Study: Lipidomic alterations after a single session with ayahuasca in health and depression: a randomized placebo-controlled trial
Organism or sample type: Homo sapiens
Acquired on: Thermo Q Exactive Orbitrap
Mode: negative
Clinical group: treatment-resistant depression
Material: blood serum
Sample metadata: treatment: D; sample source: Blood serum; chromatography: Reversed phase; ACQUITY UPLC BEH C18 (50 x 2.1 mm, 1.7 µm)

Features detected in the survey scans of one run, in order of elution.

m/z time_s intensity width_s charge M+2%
197.0820 768 3.2e5 46 - -
321.1112 768 2.9e5 44 - -
360.0167 768 2.9e5 51 - -
216.9920 768 2.9e5 7 - -
392.1563 768 2.3e5 27 - -
243.1964 768 2.0e5 7 - -
387.2389 768 1.9e5 12 - -
469.1576 768 1.9e5 10 - -
260.9812 768 1.8e5 5 - -
489.1908 768 1.6e5 6 - -
355.1529 769 2.3e5 30 - -
436.1824 770 2.3e5 4 - -
117.0558 770 2.1e5 15 - -
353.2157 770 1.9e5 9 - -
381.2047 770 1.9e5 13 - -
465.2258 770 1.8e5 6 - -
288.0309 770 1.8e5 5 - -
209.9689 770 4.1e5 77 - -
309.1111 770 3.5e5 35 - -
410.1624 770 3.4e5 72 - -
320.1098 770 1.9e5 17 - -
453.1900 770 1.8e5 9 - -
286.9690 770 1.7e5 13 - -
280.0404 771 2.2e5 18 - -
453.2263 771 2.1e5 14 - -
531.3171 771 1.6e5 7 - -
339.1578 772 2.7e5 47 - -
449.1955 772 2.1e5 6 - -
427.1738 772 2.0e5 8 - -
204.0263 772 1.9e5 9 - -
357.1321 772 1.6e5 7 - -
101.0608 772 1.5e5 4 - -
279.1005 773 2.8e5 40 - -
186.0311 773 1.9e5 12 - -
443.2285 773 1.9e5 7 - -
509.3556 773 1.8e5 9 - -
362.9815 773 1.6e5 5 - -
409.1635 773 4.4e5 53 - -
307.0955 773 4.0e5 94 - -
329.1969 773 2.4e5 25 - -
295.1315 773 2.3e5 12 - -
280.9788 773 1.7e5 11 - -
349.1422 774 3.5e5 69 - -
160.9738 774 2.8e5 31 - -
131.0713 774 2.0e5 12 - -
498.1704 774 2.0e5 22 - -
396.1463 775 4.7e5 11 - -
260.9463 775 3.0e5 16 - -
137.0607 775 2.3e5 6 - -
259.0823 775 2.3e5 30 - -
153.0227 775 1.9e5 19 - -
233.1029 775 1.7e5 6 - -
261.1708 775 1.7e5 9 - -
381.1684 775 3.8e5 64 - -
216.9920 775 2.7e5 9 - -
511.3304 775 2.7e5 28 - -
334.9704 775 2.6e5 21 - -
381.1322 775 2.4e5 29 - -
355.2855 775 2.4e5 20 - -
179.9556 775 2.3e5 16 - -
363.1578 775 2.2e5 5 - -
293.1163 775 1.5e5 7 - -
369.1277 776 3.4e5 61 - -
269.1031 776 2.3e5 7 - -
438.1980 776 2.2e5 9 - -
439.2101 776 2.1e5 14 - -
399.1789 776 1.9e5 8 - -
355.2124 776 1.8e5 4 - -
117.9287 776 1.7e5 12 - -
369.2646 776 1.6e5 11 - -
241.0718 777 3.6e5 16 - -
230.9148 777 3.1e5 10 - -
437.1950 777 2.9e5 31 - -
126.9050 777 2.6e5 6 - -
211.9532 777 2.5e5 13 - -
452.2138 777 2.4e5 6 - -
407.1478 777 2.0e5 18 - -
311.1498 777 1.7e5 6 - -
395.1837 778 2.9e5 54 - -
525.2473 778 2.4e5 13 - -
243.1965 778 1.8e5 5 - -
206.9746 778 3.1e5 14 - -
379.1978 778 2.2e5 11 - -
339.1215 778 2.1e5 7 - -
351.1216 779 3.7e5 32 - -
146.8667 779 2.6e5 16 - -
351.1578 779 2.2e5 32 - -
520.2794 779 2.2e5 4 - -
309.2052 779 2.0e5 9 - -
395.1658 779 1.9e5 13 - -
157.9081 779 1.8e5 7 - -
485.3070 780 4.1e5 31 - -
173.8856 780 4.0e5 16 - -
380.1573 780 2.7e5 6 - -
144.8697 780 2.6e5 15 - -
453.2262 780 2.2e5 5 - -
381.2047 780 1.9e5 5 - -
356.1714 780 1.5e5 4 - -
365.1373 780 4.7e5 99 - -
200.9046 780 3.4e5 9 - -
337.1423 780 3.4e5 52 - -
155.9110 780 2.4e5 11 - -
299.1135 780 2.1e5 26 - -
436.1822 780 1.8e5 9 - -
203.0926 781 2.7e5 56 - -
395.1476 781 2.4e5 29 - -
197.9302 782 4.2e5 31 - -
231.1237 782 2.8e5 15 - -
135.0451 782 1.7e5 6 - -
363.1217 782 1.3e5 5 - -
519.1490 783 3.2e5 79 - -
357.1319 783 1.9e5 7 - -
487.2902 783 1.6e5 3 - -
429.2495 783 2.1e5 9 - -
317.1242 783 1.8e5 6 - -
343.1398 783 1.7e5 8 - -
397.1619 784 2.8e5 36 - -
433.2442 784 2.3e5 18 - -
229.0717 784 2.1e5 6 - -
367.2619 784 1.8e5 3 - -
165.0668 785 2.0e5 6 - -
291.1453 785 2.0e5 5 - -
295.8199 785 1.7e5 6 - -
371.2804 785 1.5e5 6 - -
173.0041 786 4.0e5 16 - -
467.2054 786 3.6e5 45 - -
541.3230 786 3.0e5 32 - -
325.1421 786 2.5e5 51 - -
182.9500 786 2.4e5 27 - -
423.2605 786 1.8e5 7 - -
141.0532 786 1.8e5 16 - -
489.2481 786 3.0e5 25 - -
531.2827 786 2.8e5 10 - -
593.2767 786 2.7e5 15 - -
253.0847 786 2.3e5 29 - -
491.2455 786 2.0e5 4 - -
418.2158 786 1.7e5 9 - -
255.0876 787 2.6e5 54 - -
339.3269 787 2.4e5 3 - -
250.9171 787 2.4e5 23 - -
509.3520 787 2.3e5 6 - -
517.3005 787 1.9e5 7 - -
419.2649 787 1.9e5 9 - -
667.5989 787 1.7e5 10 - -
399.2023 787 1.7e5 5 - -
493.3387 788 4.0e5 26 - -
130.9922 788 4.0e5 9 - -
204.9938 788 3.9e5 16 - -
484.3125 788 3.5e5 27 - -
243.0874 788 3.5e5 25 - -
141.0226 788 3.0e5 14 - -
277.9363 788 2.8e5 19 - -
187.0612 788 2.8e5 49 - -
206.9947 788 2.1e5 8 - -
684.5973 788 2.1e5 8 - -
198.1136 788 2.1e5 9 - -
297.1346 788 1.8e5 8 - -
618.2982 788 3.7e5 13 - -
520.2808 788 3.1e5 16 - -
661.5479 788 2.4e5 24 - -
341.1606 788 2.3e5 6 - -
125.0608 788 1.8e5 8 - -
561.2879 788 1.8e5 7 - -
539.3460 789 3.5e5 16 - -
209.0671 789 3.5e5 65 - -
338.9372 789 3.4e5 15 - -
139.0765 789 2.0e5 15 - -
397.1996 789 2.0e5 6 - -
496.9268 789 1.9e5 6 - -
112.0768 789 1.9e5 6 - -
367.2615 789 1.8e5 6 - -
375.2389 790 2.5e5 9 - -
269.1029 790 2.5e5 17 - -
125.0971 790 2.1e5 13 - -
380.0326 790 3.7e5 21 - -
441.9423 790 3.3e5 19 - -
225.9945 790 3.0e5 21 - -
323.0212 790 2.6e5 23 - -
169.0171 790 2.5e5 7 - -
199.0612 790 2.3e5 6 - -
417.2494 790 2.3e5 4 - -
616.3256 790 1.9e5 6 - -
256.9346 790 1.8e5 5 - -
229.1808 790 1.8e5 4 - -
365.9561 791 2.8e5 12 - -
172.1424 791 2.2e5 7 - -
180.0666 791 2.0e5 4 - -
141.0109 792 4.4e5 9 - -
359.9394 792 3.7e5 16 - -
334.9175 792 3.2e5 18 - -
433.2076 792 2.5e5 4 - -
131.0713 792 2.0e5 8 - -
473.2390 792 1.8e5 6 - -
146.9690 792 1.5e5 6 - -
332.9203 793 4.2e5 19 - -
301.0776 793 3.7e5 16 - -
388.0297 793 3.3e5 10 - -
487.2898 793 2.5e5 7 - -
145.0870 793 2.5e5 14 - -
141.0623 793 2.0e5 5 - -
194.9887 793 1.7e5 12 - -
444.9846 793 4.5e5 12 - -
615.3238 793 3.5e5 25 - -
387.1661 793 2.4e5 11 - -
475.2547 793 2.3e5 17 - -
207.0662 793 2.1e5 5 - -
526.9878 793 2.0e5 9 - -
252.9146 793 1.5e5 6 - -
198.9756 794 4.5e5 13 - -
364.9787 794 3.8e5 11 - -
742.5389 794 3.7e5 19 - -
169.0506 794 3.5e5 22 - -
193.9620 794 3.2e5 28 - -
125.0431 794 3.1e5 28 - -
117.0558 794 3.1e5 21 - -
140.9724 794 2.7e5 16 - -
244.0438 794 2.3e5 6 - -
403.2700 794 1.8e5 4 - -
414.9231 795 4.1e5 16 - -
146.0540 795 3.3e5 11 - -
503.2865 795 2.1e5 7 - -
242.0284 795 2.1e5 11 - -
159.1026 795 2.1e5 21 - -
150.0559 795 1.9e5 9 - -
643.5548 795 1.4e5 5 - -
239.0537 795 4.3e5 15 - -
709.0218 795 4.1e5 8 - -
241.0701 795 3.2e5 18 - -
551.0326 795 3.0e5 11 - -
416.9203 795 2.6e5 14 - -
445.2575 795 2.3e5 12 - -
282.9757 795 2.3e5 8 - -
479.3227 795 2.0e5 20 - -
231.1238 795 2.0e5 6 - -
199.0455 796 3.9e5 24 - -
258.9841 796 3.9e5 27 - -
547.9897 796 3.7e5 13 - -
203.0093 796 3.3e5 19 - -
602.9738 796 3.3e5 16 - -
750.5440 796 3.0e5 6 - -
389.0766 796 2.9e5 26 - -
225.0379 796 2.8e5 10 - -
307.9978 796 2.6e5 14 - -
447.2237 796 2.2e5 3 - -
937.8978 796 2.1e5 10 - -
560.9892 796 1.7e5 4 - -
300.0806 797 4.6e5 28 - -
468.3084 797 4.4e5 23 - -
390.0009 797 4.3e5 13 - -
303.0398 797 4.0e5 12 - -
455.0138 797 2.6e5 10 - -
522.9684 797 2.3e5 13 - -
543.2834 797 2.2e5 14 - -
547.3123 797 1.9e5 4 - -
596.9570 797 4.4e5 18 - -
396.9307 797 3.5e5 7 - -
224.0233 797 3.1e5 16 - -
217.0878 797 2.8e5 11 - -
385.0428 797 2.6e5 9 - -
257.0519 797 2.6e5 15 - -
127.9965 797 2.6e5 20 - -
423.3844 797 2.3e5 5 - -
440.9497 797 2.2e5 8 - -
429.2497 797 2.1e5 5 - -
506.9552 797 1.9e5 7 - -
241.0566 797 1.9e5 15 - -
449.0977 797 1.8e5 3 - -
401.9997 798 3.9e5 11 - -
213.0769 798 3.6e5 95 - -
260.9460 798 2.8e5 9 - -
169.0170 798 2.6e5 8 - -
125.0607 798 2.5e5 5 - -
516.9348 799 3.8e5 9 - -
424.9524 799 3.7e5 9 - -
199.0612 799 3.3e5 6 - -
402.9971 799 2.9e5 10 - -
287.0447 800 3.6e5 39 - -
173.9574 800 2.4e5 12 - -
418.9684 800 2.4e5 12 - -
785.0074 800 2.3e5 20 - -
678.9569 800 2.3e5 9 - -
492.9623 800 4.2e5 7 - -
452.2943 800 4.0e5 18 - -
385.0021 800 3.6e5 22 - -
483.0015 800 3.6e5 13 - -
358.9460 800 3.2e5 14 - -
443.0456 800 3.1e5 17 - -
135.0451 800 1.9e5 7 - -
357.9680 800 1.8e5 9 - -
208.9347 801 4.4e5 10 - -
416.9741 801 4.0e5 19 - -
437.0275 801 2.5e5 8 - -
412.9501 801 2.1e5 3 - -
297.0080 801 1.9e5 16 - -
183.0331 802 3.5e5 13 - -
613.0024 802 3.2e5 9 - -
122.0612 802 2.5e5 14 - -
220.9809 802 2.5e5 24 - -
559.9888 802 1.9e5 7 - -
188.9718 802 3.9e5 9 - -
376.9540 802 3.9e5 17 - -
342.9490 802 3.6e5 14 - -
580.9693 802 3.4e5 14 - -
386.9831 802 2.9e5 8 - -
286.0032 802 2.8e5 31 - -
314.9278 802 2.7e5 12 - -
550.9210 802 2.7e5 11 - -
328.8846 802 2.7e5 8 - -
434.9807 802 2.5e5 9 - -
662.9723 802 1.7e5 4 - -
519.0313 803 4.2e5 19 - -
205.9619 803 3.2e5 18 - -
189.0073 803 3.0e5 13 - -
129.9757 803 2.9e5 17 - -
270.9750 803 2.4e5 9 - -
452.9396 803 2.4e5 7 - -
428.9640 803 2.0e5 5 - -
510.9181 804 3.4e5 12 - -
367.0291 804 3.0e5 14 - -
352.9779 804 3.0e5 7 - -
617.9584 804 3.0e5 12 - -
560.9885 804 2.6e5 9 - -
260.9815 804 2.6e5 12 - -
623.9756 804 2.4e5 12 - -
228.2049 804 2.4e5 6 - -
180.9402 804 2.3e5 6 - -
582.9423 804 1.9e5 4 - -
361.1867 804 1.7e5 11 - -
434.9479 805 4.2e5 16 - -
255.9489 805 2.9e5 10 - -
206.9804 805 2.7e5 19 - -
338.9135 805 2.5e5 7 - -
692.9974 805 2.0e5 9 - -
382.9821 805 1.9e5 14 - -
462.9689 805 4.5e5 7 - -
590.9396 805 4.2e5 7 - -
610.9950 805 3.9e5 13 - -
351.0158 805 3.7e5 11 - -
509.0051 805 3.5e5 8 - -
738.9601 805 3.2e5 11 - -
216.9858 805 3.1e5 11 - -
601.0052 805 2.6e5 13 - -
336.9518 805 2.6e5 6 - -
395.9826 805 2.1e5 9 - -
472.9692 806 4.5e5 16 - -
427.0018 806 4.2e5 12 - -
688.9886 806 4.2e5 14 - -
498.9665 806 4.0e5 9 - -
830.9207 806 3.9e5 12 - -
336.9663 806 3.6e5 22 - -
832.9123 806 3.5e5 10 - -
157.0355 806 3.3e5 20 - -
363.0075 806 3.2e5 13 - -
516.9516 806 2.8e5 15 - -
425.0403 806 2.7e5 9 - -
535.9560 806 2.1e5 9 - -
379.9885 806 2.0e5 20 - -
554.9718 807 4.5e5 12 - -
541.9729 807 4.4e5 16 - -
732.9435 807 3.3e5 11 - -
276.9313 807 3.3e5 7 - -
510.3286 807 2.7e5 6 - -
508.9371 807 2.5e5 9 - -
668.9077 807 2.1e5 7 - -
570.9267 807 2.1e5 7 - -
674.9107 807 1.9e5 6 - -
366.0337 808 3.9e5 12 - -
748.9197 808 3.7e5 7 - -
636.9748 808 3.0e5 9 - -
289.1659 808 2.7e5 11 - -
196.9514 808 2.4e5 12 - -
520.9967 808 2.2e5 6 - -
750.9091 808 2.2e5 12 - -
583.0289 808 2.1e5 7 - -
212.1291 808 1.8e5 7 - -
718.9771 808 1.5e5 7 - -
764.9754 808 3.4e5 5 - -
542.9913 808 3.1e5 14 - -
140.9721 808 1.9e5 15 - -
219.9991 809 3.8e5 15 - -
814.9435 809 3.6e5 12 - -
345.0344 809 3.6e5 13 - -
502.0284 809 3.3e5 10 - -
421.0508 809 3.2e5 9 - -
541.0033 809 2.9e5 7 - -
352.9180 809 2.8e5 8 - -
503.0247 809 2.5e5 11 - -
409.1633 809 2.2e5 10 - -
346.0010 809 2.1e5 11 - -
429.2129 809 1.7e5 17 - -
508.2405 809 1.6e5 10 - -
465.2256 809 1.3e5 6 - -
309.0319 810 4.7e5 6 - -
534.9856 810 3.1e5 9 - -
380.0049 810 3.1e5 12 - -
361.9896 810 2.9e5 16 - -
301.0020 810 2.6e5 21 - -
403.1968 810 2.5e5 9 - -
422.9352 810 1.9e5 11 - -
450.1983 810 1.5e5 4 - -
